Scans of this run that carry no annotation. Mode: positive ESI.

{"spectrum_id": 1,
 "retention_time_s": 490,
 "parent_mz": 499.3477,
 "ions": [[177.090, 1], [441.221, 1], [481.332, 2], [497.234, 2], [497.275, 7], [497.361, 10], [499.343, 100]]}

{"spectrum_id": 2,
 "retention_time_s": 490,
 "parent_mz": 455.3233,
 "ions": [[81.076, 5], [93.073, 4], [95.091, 5], [107.090, 6], [109.106, 7], [121.108, 4], [123.123, 12], [135.123, 5], [137.100, 8], [149.099, 4], [151.115, 13], [152.122, 5], [161.136, 5], [164.086, 4], [165.095, 100], [165.133, 4], [166.100, 8], [175.114, 4], [177.095, 9], [189.094, 4], [189.130, 4], [191.112, 9], [203.109, 8], [205.126, 20], [206.133, 5], [231.143, 5], [237.190, 5], [245.159, 7]]}

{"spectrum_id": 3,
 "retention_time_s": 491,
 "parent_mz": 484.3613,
 "ions": [[107.091, 2], [194.125, 4], [321.275, 12], [322.282, 4], [331.265, 6], [395.293, 3], [399.326, 15], [400.329, 3], [463.359, 3], [465.371, 6], [481.260, 6], [481.368, 100], [482.259, 4], [482.370, 67]]}

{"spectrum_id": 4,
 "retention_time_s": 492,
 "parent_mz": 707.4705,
 "ions": [[87.048, 33], [99.084, 25], [103.044, 46], [108.091, 16], [117.095, 100], [118.099, 21], [131.071, 19], [157.109, 29], [157.124, 28], [175.137, 99], [186.127, 40], [233.176, 46], [291.215, 17], [313.201, 29], [347.169, 16], [389.253, 25], [447.288, 34], [463.247, 18], [521.295, 30], [579.339, 21], [637.376, 29], [638.382, 20], [678.452, 41], [678.950, 22], [695.416, 27], [696.425, 17], [705.385, 21], [705.423, 20]]}

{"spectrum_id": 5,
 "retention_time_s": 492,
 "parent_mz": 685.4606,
 "ions": [[87.049, 55], [99.087, 29], [103.043, 36], [108.090, 80], [115.080, 26], [117.095, 100], [137.111, 39], [147.069, 17], [157.108, 27], [157.127, 65], [175.136, 93], [186.127, 29], [233.176, 57], [313.193, 29], [331.210, 35], [361.183, 36], [389.252, 32], [419.228, 32], [447.294, 15], [477.269, 42], [535.308, 43], [593.353, 36], [594.356, 16], [651.392, 38], [652.393, 15], [656.446, 39], [656.944, 31], [683.490, 14]]}

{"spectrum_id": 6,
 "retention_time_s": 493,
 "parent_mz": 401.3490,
 "ions": [[81.075, 6], [93.075, 6], [95.090, 8], [97.069, 64], [107.090, 6], [109.069, 100], [109.105, 9], [110.072, 6], [121.105, 6], [123.085, 15], [133.104, 6], [135.121, 10], [147.121, 6], [149.136, 10], [159.120, 9], [161.136, 7], [163.116, 5], [173.137, 6], [175.152, 7], [177.130, 10], [185.135, 5], [253.199, 5], [271.210, 9], [281.228, 5], [299.240, 20], [365.322, 8], [383.332, 34], [384.335, 10]]}

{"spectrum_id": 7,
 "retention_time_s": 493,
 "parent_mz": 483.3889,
 "ions": [[187.042, 7], [194.124, 5], [321.278, 45], [322.280, 13], [453.370, 16], [454.374, 4], [465.367, 4], [481.253, 4], [481.364, 100]]}

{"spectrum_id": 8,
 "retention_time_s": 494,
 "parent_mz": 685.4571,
 "ions": [[87.049, 35], [99.084, 34], [103.043, 27], [108.090, 34], [115.080, 34], [117.096, 100], [131.075, 33], [137.108, 15], [157.126, 62], [175.137, 77], [186.126, 28], [233.177, 66], [291.221, 15], [313.200, 29], [361.185, 33], [389.253, 21], [401.341, 24], [402.346, 15], [419.230, 39], [447.299, 16], [477.266, 21], [535.310, 35], [537.318, 16], [593.350, 31], [651.394, 34], [656.440, 17], [656.930, 26], [683.469, 20]]}

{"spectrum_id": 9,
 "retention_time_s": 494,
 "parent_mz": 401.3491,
 "ions": [[81.075, 7], [95.090, 8], [97.069, 64], [107.090, 6], [109.069, 100], [109.105, 8], [110.073, 8], [121.106, 9], [123.085, 18], [123.121, 5], [133.105, 8], [135.121, 9], [145.105, 6], [147.121, 9], [149.137, 9], [159.121, 7], [161.137, 7], [163.116, 6], [173.137, 6], [175.151, 6], [177.132, 8], [253.199, 5], [271.208, 6], [299.240, 15], [365.323, 8], [383.333, 26], [384.336, 7], [401.344, 33]]}

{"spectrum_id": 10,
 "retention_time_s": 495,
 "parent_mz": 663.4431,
 "ions": [[81.037, 21], [87.048, 60], [103.044, 35], [108.091, 28], [115.080, 39], [117.095, 85], [137.114, 17], [157.125, 67], [161.084, 15], [175.136, 75], [186.130, 14], [233.176, 29], [313.201, 26], [375.201, 35], [389.255, 45], [433.244, 25], [491.291, 18], [505.337, 15], [549.332, 27], [550.318, 16], [607.364, 30], [634.429, 21], [634.934, 30], [635.425, 15], [637.410, 16], [660.437, 25], [661.358, 15], [661.472, 100]]}

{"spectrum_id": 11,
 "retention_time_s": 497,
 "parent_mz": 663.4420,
 "ions": [[99.085, 2], [103.045, 3], [115.081, 2], [117.096, 5], [131.074, 2], [133.090, 2], [157.125, 2], [175.136, 4], [186.126, 2], [233.181, 2], [255.157, 1], [313.197, 2], [331.213, 2], [375.205, 2], [389.246, 1], [433.245, 2], [447.307, 1], [491.291, 1], [505.347, 1], [519.377, 1], [579.372, 1], [634.427, 2], [634.940, 2], [635.428, 1], [660.088, 2], [660.432, 3], [661.464, 5], [663.432, 100]]}

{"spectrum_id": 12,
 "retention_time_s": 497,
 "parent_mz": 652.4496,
 "ions": [[87.049, 49], [103.043, 75], [108.087, 27], [115.081, 54], [117.095, 92], [131.076, 46], [147.123, 35], [157.128, 31], [161.085, 36], [175.141, 66], [179.102, 27], [233.177, 47], [375.201, 64], [389.251, 32], [433.242, 84], [491.279, 60], [549.329, 84], [607.369, 89], [608.367, 30], [648.900, 26], [648.942, 27], [649.324, 30], [649.427, 63], [649.490, 73], [649.921, 26], [650.074, 95], [650.418, 100], [650.738, 30]]}

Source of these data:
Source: Mus musculus
MS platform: impact
Sample: method: LC-MS C18 positive ESI, maXis Impact; extract: 50% methanol; material: feces; time: day 64 post-infection; health: healthy; latitude and longitude as deposited: 32.84 N, 117.26 W; treatment: uninfected control; infection phase: post
